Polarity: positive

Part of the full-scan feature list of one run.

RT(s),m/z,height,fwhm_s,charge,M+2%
924,592.586,3.0e1,6,-,-
924,526.542,2.8e1,5,-,-
924,568.588,2.6e1,6,-,-
924,520.484,2.1e1,3,-,-
924,512.531,1.8e1,6,-,-
924,630.592,1.6e1,5,-,-
924,113.966,1.5e1,3,-,-
924,498.496,1.3e1,3,-,-
924,505.444,5.1e0,4,-,-
924,562.539,3.6e1,10,-,-
924,256.910,1.7e1,4,-,-
924,619.599,1.6e1,4,-,-
924,110.947,7.2e0,3,-,-
925,245.882,3.5e1,3,-,-
925,593.580,2.3e1,10,-,-
925,103.961,1.3e1,4,-,-
925,684.651,1.1e1,4,-,-
925,620.618,2.5e1,10,-,-
925,579.567,2.0e1,6,-,-
925,494.817,1.6e1,6,-,-
925,686.675,1.2e1,6,-,-
925,137.961,1.0e1,4,-,-
925,928.265,9.1e0,5,-,-
925,571.610,8.1e0,5,-,-
925,356.833,5.1e0,3,-,-
926,578.569,3.2e1,10,-,-
926,317.292,2.6e1,10,-,-
926,508.488,2.4e1,9,-,-
926,136.027,1.1e1,6,-,-
926,694.730,8.5e0,4,-,-
926,582.595,2.4e1,3,-,-
926,453.788,2.1e1,4,-,-
926,586.541,1.9e1,3,-,-
926,655.592,9.1e0,5,-,-
927,115.969,3.6e1,5,-,-
927,165.995,3.6e1,15,-,-
927,522.509,2.6e1,8,-,-
927,224.988,1.4e1,4,-,-
927,564.552,3.4e1,8,-,-
927,594.600,2.8e1,5,-,-
927,110.019,2.5e1,6,-,-
927,286.915,1.8e1,3,-,-
927,124.966,1.8e1,4,-,-
927,158.960,1.8e1,4,-,-
927,633.616,1.5e1,4,-,-
927,500.534,1.1e1,4,-,-
927,149.031,1.0e1,4,-,-
927,654.589,9.1e0,3,-,-
928,564.565,3.2e1,7,-,-
928,524.528,2.6e1,5,-,-
928,549.510,2.3e1,4,-,-
928,506.485,1.9e1,3,-,-
928,616.580,2.3e1,5,-,-
928,241.896,1.5e1,6,-,-
928,101.969,1.0e1,5,-,-
928,109.523,9.1e0,8,-,-
929,532.493,1.5e1,6,-,-
929,115.966,3.5e1,4,-,-
929,608.628,2.6e1,3,-,-
929,520.492,2.4e1,5,-,-
929,665.655,1.4e1,5,-,-
929,147.955,1.2e1,6,-,-
929,509.492,1.0e1,6,-,-
929,645.627,9.1e0,2,-,-
930,146.985,2.7e1,29,-,-
930,567.579,2.1e1,6,-,-
930,558.497,1.8e1,5,-,-
930,103.961,1.4e1,4,-,-
930,515.352,6.3e0,6,-,-
931,534.505,3.1e1,12,-,-
931,510.497,2.7e1,6,-,-
931,313.918,2.2e1,7,-,-
931,524.520,3.3e1,6,-,-
931,553.554,2.3e1,3,-,-
931,666.722,1.5e1,4,-,-
931,572.524,1.5e1,6,-,-
931,113.969,1.2e1,4,-,-
931,706.717,1.0e1,6,-,-
932,284.919,4.6e1,5,-,-
932,646.637,2.0e1,4,-,-
932,589.566,1.4e1,4,-,-
932,639.670,8.1e0,4,-,-
932,147.934,5.1e0,4,-,-
932,145.958,4.6e1,6,-,-
932,632.618,2.5e1,8,-,-
932,453.779,2.2e1,4,-,-
932,140.960,1.4e1,5,-,-
932,101.965,8.1e0,6,-,-
932,530.479,7.6e0,4,-,-
932,111.284,5.1e0,4,-,-
932,131.534,5.1e0,7,-,-
933,552.556,3.9e1,8,-,-
933,554.576,3.3e1,4,-,-
933,595.593,2.1e1,3,-,-
933,607.617,1.8e1,4,-,-
933,704.701,1.4e1,3,-,-
933,236.173,5.1e0,5,-,-
933,186.986,3.9e1,4,-,-
933,580.585,3.3e1,5,-,-
933,522.497,2.0e1,4,-,-
933,715.211,1.8e1,5,-,-
933,628.595,1.4e1,4,-,-
933,273.168,9.1e0,5,-,-
934,245.882,3.7e1,12,-,-
934,115.968,3.2e1,17,-,-
934,550.533,2.8e1,7,-,-
934,596.602,2.5e1,6,-,-
934,591.568,2.3e1,9,-,-
934,518.473,1.2e1,4,-,-
934,722.765,9.1e0,4,-,-
934,594.587,3.3e1,4,-,-
934,634.634,2.5e1,7,-,-
934,622.637,2.5e1,4,-,-
934,660.646,2.2e1,8,1,-
934,512.534,2.1e1,7,-,-
934,183.969,1.6e1,3,-,-
934,598.515,1.2e1,4,-,-
935,576.559,3.6e1,8,-,-
935,140.965,1.9e1,4,-,-
935,616.594,1.7e1,4,-,-
935,103.962,1.5e1,2,-,-
935,714.707,1.1e1,4,-,-
935,680.697,1.1e1,5,-,-
935,224.999,1.0e1,7,-,-
935,295.901,6.1e0,5,-,-
935,131.534,5.1e0,7,-,-
936,689.666,1.2e1,5,-,-
936,682.634,9.3e0,4,-,-
936,562.529,2.8e1,7,-,-
936,117.963,1.5e1,5,-,-
936,583.589,1.2e1,5,-,-
937,624.648,2.2e1,3,-,-
937,553.559,1.8e1,4,-,-
937,577.544,1.8e1,5,-,-
937,692.694,1.8e1,3,-,-
937,537.514,1.3e1,4,-,-
937,337.278,9.1e0,9,-,-
937,511.518,8.1e0,5,-,-
937,694.726,6.3e0,5,-,-
937,596.626,2.4e1,9,-,-
937,520.497,1.6e1,6,-,-
937,663.686,1.4e1,5,-,-
937,102.093,1.2e1,11,-,-
937,158.961,1.0e1,5,-,-
937,705.700,8.1e0,3,-,-
938,610.631,3.2e1,9,-,-
938,646.626,2.2e1,7,-,-
938,593.580,2.0e1,7,-,-
938,484.484,1.9e1,4,-,-
938,525.531,1.8e1,9,-,-
938,927.233,1.7e1,5,-,-
938,149.026,1.1e1,14,-,-
938,664.650,2.0e1,6,-,-
938,539.546,1.9e1,2,-,-
938,657.599,9.1e0,7,-,-
939,592.587,4.5e1,9,-,-
939,550.539,3.5e1,4,-,-
939,507.279,3.0e1,6,-,-
939,534.500,2.2e1,4,-,-
939,631.616,1.4e1,4,-,-
939,170.109,8.7e0,5,-,-
940,566.566,4.4e1,10,-,-
940,594.598,3.7e1,5,-,-
940,590.579,3.3e1,6,-,-
940,548.510,2.7e1,4,-,-
940,715.209,2.0e1,6,-,-
940,670.637,1.9e1,4,-,-
940,532.478,1.6e1,4,-,-
940,623.643,1.4e1,4,-,-
940,635.653,1.4e1,6,-,-
940,564.554,4.6e1,15,-,-
940,649.648,1.6e1,5,-,-
940,587.554,1.5e1,6,-,-
940,586.522,1.4e1,3,-,-
940,113.968,8.1e0,9,-,-
941,580.587,3.8e1,3,-,-
941,596.608,2.7e1,4,-,-
941,478.440,1.3e1,5,-,-
941,140.958,1.2e1,4,-,-
941,247.879,8.1e0,5,-,-
941,552.550,3.9e1,16,-,-
941,608.613,3.4e1,9,-,-
941,644.610,2.8e1,3,-,-
941,616.583,2.8e1,4,-,-
941,588.552,2.7e1,9,-,-
941,102.132,1.9e1,3,-,-
941,241.892,1.4e1,10,-,-
941,167.990,1.2e1,3,-,-
942,182.194,1.6e1,8,-,-
942,523.515,1.4e1,7,-,-
942,102.509,1.0e1,2,-,-
942,706.747,8.1e0,4,-,-
942,562.546,3.9e1,8,-,-
942,554.567,3.8e1,8,-,-
942,648.657,3.2e1,5,-,-
942,526.535,2.8e1,7,-,-
942,534.507,2.5e1,4,-,-
942,101.512,2.3e1,4,-,-
942,138.981,2.1e1,8,-,-
942,647.653,1.6e1,4,-,-
942,484.495,1.3e1,6,-,-
942,273.166,1.2e1,5,-,-
942,451.788,5.1e0,6,-,-
943,700.681,1.8e1,9,-,-
943,110.020,1.7e1,6,-,-
943,537.535,1.5e1,4,-,-
943,606.607,4.2e1,13,-,-
943,186.983,3.8e1,8,-,-
943,596.613,3.5e1,4,-,-
943,622.634,3.3e1,6,-,-
943,145.960,2.6e1,5,-,-
943,842.531,2.2e1,5,-,-
944,594.605,3.4e1,4,-,-
944,498.509,2.2e1,3,-,-
944,567.579,2.0e1,3,-,-
944,136.027,1.3e1,6,-,-
944,500.502,8.4e0,5,-,-
944,637.299,8.1e0,6,-,-
944,147.952,8.1e0,5,-,-
944,568.586,3.2e1,5,-,-
944,632.625,3.1e1,9,-,-
944,630.603,2.8e1,2,-,-
944,560.530,2.2e1,11,-,-
944,511.494,1.5e1,4,-,-
944,656.604,1.5e1,2,-,-
944,492.464,1.0e1,5,-,-
944,468.461,8.1e0,5,-,-
944,354.938,6.1e0,4,-,-
945,538.548,4.2e1,5,-,-
945,841.526,3.7e1,5,-,-
945,536.532,3.5e1,8,-,-
945,602.574,3.2e1,5,-,-
945,652.671,2.5e1,3,-,-
945,619.603,1.9e1,6,-,-
945,786.526,1.8e1,4,-,-
945,672.653,1.7e1,7,-,-
945,555.574,1.7e1,5,-,-
945,514.528,1.7e1,8,-,-
945,154.967,8.8e0,5,-,-
945,591.579,2.8e1,5,-,-
945,583.612,1.8e1,7,-,-
945,541.560,1.4e1,3,-,-
945,112.086,1.3e1,6,-,-
946,582.599,3.6e1,13,-,-
946,165.993,2.1e1,9,-,-
946,670.626,1.3e1,4,-,-
946,559.491,1.0e1,4,-,-
946,354.199,4.5e1,3,-,-
946,566.568,4.2e1,3,-,-
946,634.630,3.2e1,9,-,-
946,540.547,2.9e1,5,-,-
946,284.919,2.9e1,3,-,-
946,593.587,2.5e1,4,-,-
947,141.000,4.4e1,6,-,-
947,145.955,3.1e1,6,-,-
947,662.653,2.6e1,12,1,-
947,603.572,1.9e1,7,-,-
947,495.144,1.9e1,5,-,-
947,793.722,9.1e0,5,-,-
947,574.535,2.9e1,10,-,-
947,716.697,1.6e1,4,-,-
947,629.584,1.4e1,5,-,-
948,550.536,4.1e1,9,-,-
948,540.555,3.3e1,12,-,-
948,563.545,2.3e1,3,-,-
948,579.560,2.3e1,8,-,-
948,704.704,2.2e1,4,-,-
948,525.527,1.6e1,7,-,-
948,587.517,1.3e1,4,-,-
948,158.972,1.2e1,4,-,-
948,183.970,8.1e0,3,-,-
948,536.518,3.1e1,3,-,-
948,562.538,3.0e1,3,-,-
948,245.883,2.7e1,5,-,-
948,600.567,2.4e1,7,-,-
949,548.523,3.3e1,9,-,-
949,636.635,2.9e1,9,-,-
949,553.556,2.3e1,13,-,-
949,678.701,2.1e1,7,-,-
949,512.522,1.9e1,5,-,-
949,529.366,9.1e0,3,-,-
949,592.593,4.6e1,11,-,-
949,546.505,2.5e1,9,-,-
949,660.640,2.0e1,3,-,-
950,602.585,2.6e1,4,-,-
950,101.511,2.1e1,5,-,-
950,549.522,2.0e1,4,-,-
950,498.512,1.9e1,7,-,-
950,625.639,1.7e1,6,-,-
950,514.546,1.6e1,9,-,-
950,149.029,8.1e0,4,-,-
950,393.309,7.1e0,5,-,-
950,538.541,3.7e1,6,-,-
950,644.611,2.7e1,5,-,-
950,182.192,2.0e1,4,-,-
950,640.571,1.1e1,4,-,-
951,576.551,4.3e1,6,-,-
951,590.562,3.3e1,6,-,-
951,610.617,3.2e1,7,-,-
951,110.021,1.2e1,7,-,-
951,619.450,8.2e0,8,-,-
951,624.661,2.5e1,4,-,-
951,100.963,1.1e1,6,-,-
952,580.589,4.6e1,4,-,-
952,648.645,3.5e1,10,-,-
952,622.622,3.4e1,8,-,-
952,605.587,2.3e1,8,-,-
952,102.130,2.1e1,11,-,-
952,542.558,2.1e1,4,-,-
952,589.566,1.9e1,6,-,-
952,720.752,9.8e0,5,-,-
952,223.993,3.4e1,9,-,-
952,560.515,2.3e1,4,-,-
952,533.495,1.3e1,9,-,-
952,102.091,1.2e1,5,-,-
953,576.560,4.3e1,6,-,-
953,580.577,4.2e1,4,-,-
953,606.599,4.1e1,8,-,-
953,380.214,3.6e1,3,-,-
953,522.500,3.0e1,3,-,-
953,145.962,2.3e1,6,-,-
953,616.583,3.2e1,5,-,-
953,284.922,2.8e1,10,-,-
953,114.018,1.2e1,11,-,-
954,611.615,1.9e1,6,-,-
954,539.544,1.7e1,10,-,-
954,669.588,7.1e0,6,-,-
954,602.563,2.8e1,4,-,-
954,142.994,2.0e1,3,-,-
954,115.967,1.4e1,4,-,-
954,407.335,1.1e1,4,-,-
955,570.573,1.3e1,4,-,-
955,544.463,1.0e1,5,-,-
955,149.026,9.1e0,4,-,-
955,500.520,9.1e0,8,-,-
955,929.250,8.1e0,5,-,-
955,505.264,6.1e0,3,-,-
955,524.521,3.3e1,6,-,-
955,565.548,2.4e1,4,-,-
955,628.570,2.2e1,6,-,-
955,561.497,1.5e1,6,-,-
956,927.261,2.2e1,10,-,-
956,669.599,9.1e0,5,-,-
956,648.664,2.5e1,3,-,-
956,182.198,2.3e1,9,-,-
956,633.610,2.3e1,7,-,-
956,115.968,1.5e1,13,-,-
956,715.199,1.5e1,4,-,-
956,105.957,1.1e1,9,-,-
956,137.969,9.1e0,3,-,-
956,113.967,8.2e0,5,-,-
956,102.508,7.2e0,4,-,-
957,630.600,3.2e1,4,-,-
957,658.638,2.4e1,5,-,-
957,413.285,2.4e1,4,-,-
957,638.668,2.3e1,5,-,-
957,686.661,1.8e1,3,-,-
957,651.656,1.5e1,6,-,-
957,136.025,1.4e1,11,-,-
957,616.592,2.9e1,5,-,-
957,579.571,2.8e1,5,-,-
957,605.585,2.6e1,5,-,-
957,546.514,2.3e1,7,-,-
957,553.560,2.3e1,4,-,-
957,532.502,1.7e1,3,-,-
957,138.981,1.7e1,4,-,-
957,570.482,1.7e1,3,-,-
957,215.135,1.2e1,4,-,-
957,167.998,7.1e0,3,-,-
958,582.597,3.7e1,3,-,-
958,660.637,3.1e1,5,-,-
958,186.985,3.0e1,9,-,-
958,593.589,3.0e1,2,-,-
958,245.883,2.4e1,4,-,-
958,603.562,2.2e1,5,-,-
958,384.354,1.7e1,4,-,-
958,640.693,1.2e1,4,-,-
958,146.984,3.3e1,17,-,-
958,563.539,3.0e1,6,-,-
958,526.533,2.5e1,5,-,-
958,522.494,2.3e1,5,-,-
958,674.655,2.1e1,5,-,-
958,494.491,1.4e1,5,-,-
958,712.667,1.1e1,7,-,-
959,606.602,4.2e1,5,-,-
959,618.610,3.9e1,7,-,-
959,632.610,3.5e1,6,-,-
959,112.087,9.1e0,4,-,-
959,182.967,4.0e1,11,-,-
959,273.172,1.8e1,5,-,-
960,186.989,2.3e1,4,-,-
960,614.569,1.8e1,5,1,-
960,149.030,1.4e1,5,-,-
960,365.112,5.1e0,6,-,-
960,622.629,4.2e1,14,-,-
960,332.298,4.1e1,6,-,-
960,616.574,2.8e1,5,-,-
960,716.700,1.6e1,7,-,-
960,680.718,1.5e1,7,-,-
961,590.566,3.7e1,7,-,-
